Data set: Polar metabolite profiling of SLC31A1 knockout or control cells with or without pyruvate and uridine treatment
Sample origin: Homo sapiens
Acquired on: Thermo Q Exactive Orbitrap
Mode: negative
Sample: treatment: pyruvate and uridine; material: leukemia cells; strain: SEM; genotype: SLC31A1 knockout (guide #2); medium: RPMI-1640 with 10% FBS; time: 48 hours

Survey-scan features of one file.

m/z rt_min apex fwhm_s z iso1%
394.754 4.31 3.8e6 6 - -
202.987 4.31 3.1e6 16 - -
215.987 4.31 2.2e6 21 - -
140.990 4.31 1.8e6 12 - -
110.991 4.34 3.0e7 10 - -
257.970 4.34 1.5e7 98 - -
258.998 4.34 2.2e6 10 - -
232.974 4.36 1.7e7 107 - -
244.974 4.36 6.6e6 108 - -
225.997 4.36 3.0e6 10 - -
153.988 4.36 2.7e6 31 - -
154.003 4.36 2.3e6 10 - -
394.924 4.38 6.9e6 4 - -
257.872 4.39 6.7e6 6 - -
306.967 4.39 3.7e6 41 - -
241.974 4.39 1.8e6 9 - -
258.010 4.41 8.6e6 34 - -
153.993 4.41 1.0e7 7 - -
123.999 4.41 8.2e6 52 - -
395.000 4.41 4.4e6 60 - -
177.979 4.41 3.6e6 95 - -
258.093 4.44 6.4e6 6 - -
201.002 4.44 2.3e6 43 - -
257.959 4.46 9.9e6 28 - -
261.214 4.46 3.3e6 112 - -
395.179 4.46 3.1e6 6 - -
229.959 4.46 4.0e6 93 - -
175.486 4.46 2.9e6 31 - -
154.996 4.46 2.9e6 10 - -
139.023 4.46 2.2e6 25 - -
305.978 4.46 1.6e6 7 - -
257.954 4.48 9.2e6 54 - -
394.881 4.48 2.5e6 3 - -
257.937 4.48 2.2e6 13 - -
228.979 4.49 7.8e6 90 - -
162.002 4.49 5.7e6 105 - -
184.023 4.49 3.2e6 46 - -
138.991 4.49 3.2e6 15 - -
154.003 4.49 2.7e6 6 - -
229.999 4.49 2.4e6 10 - -
243.985 4.49 2.1e6 37 - -
168.046 4.49 2.1e6 16 - -
94.996 4.51 4.4e6 10 - -
108.003 4.51 1.9e6 36 - -
257.872 4.53 6.3e6 18 - -
258.004 4.53 6.1e6 102 - -
394.756 4.53 3.6e6 10 - -
258.099 4.53 2.2e6 6 - -
216.979 4.54 6.8e6 106 - -
197.977 4.54 2.2e6 33 - -
156.001 4.54 2.0e6 13 - -
396.022 4.56 1.8e6 12 - -
175.010 4.56 6.2e6 102 - -
134.007 4.56 3.5e6 109 - -
175.982 4.56 2.2e6 19 - -
189.979 4.56 2.0e6 7 - -
241.974 4.56 1.9e6 8 - -
174.984 4.59 1.7e7 117 - -
205.974 4.59 3.0e6 37 - -
795.941 4.59 1.9e6 7 - -
173.007 4.61 2.0e6 9 - -
258.010 4.63 8.2e6 10 - -
257.945 4.63 3.2e6 4 - -
231.990 4.64 2.4e7 96 1 14
123.999 4.64 8.2e6 19 - -
258.094 4.64 5.5e6 9 - -
257.938 4.64 2.4e6 10 - -
273.969 4.64 1.7e6 7 - -
395.179 4.65 3.8e6 9 - -
394.883 4.65 1.9e6 7 - -
260.980 4.66 3.1e7 109 - -
153.993 4.66 1.0e7 4 - -
185.969 4.66 4.4e6 117 - -
306.967 4.66 3.8e6 10 - -
395.020 4.68 1.1e7 13 - -
307.015 4.68 1.7e6 16 - -
154.996 4.68 3.8e6 16 - -
154.003 4.68 3.0e6 12 - -
258.026 4.68 2.6e6 19 - -
198.014 4.68 2.1e6 13 - -
307.023 4.70 2.8e6 25 - -
395.051 4.70 2.4e6 15 - -
395.914 4.70 1.9e6 6 - -
273.976 4.71 5.3e7 114 - -
233.982 4.71 1.4e7 108 - -
309.985 4.71 7.0e6 104 - -
353.975 4.71 2.7e6 31 - -
215.987 4.71 2.3e6 15 - -
306.949 4.73 2.6e6 58 - -
138.986 4.73 3.7e8 108 1 7
197.987 4.73 1.1e8 121 - -
169.992 4.73 1.0e8 121 - -
200.018 4.73 2.3e7 115 1 16
260.987 4.73 2.2e7 112 - -
154.985 4.73 1.1e7 118 - -
201.992 4.73 8.2e6 93 - -
124.987 4.73 3.4e6 104 - -
123.986 4.73 3.3e6 46 - -
262.984 4.73 2.6e6 10 - -
189.979 4.73 2.3e6 16 - -
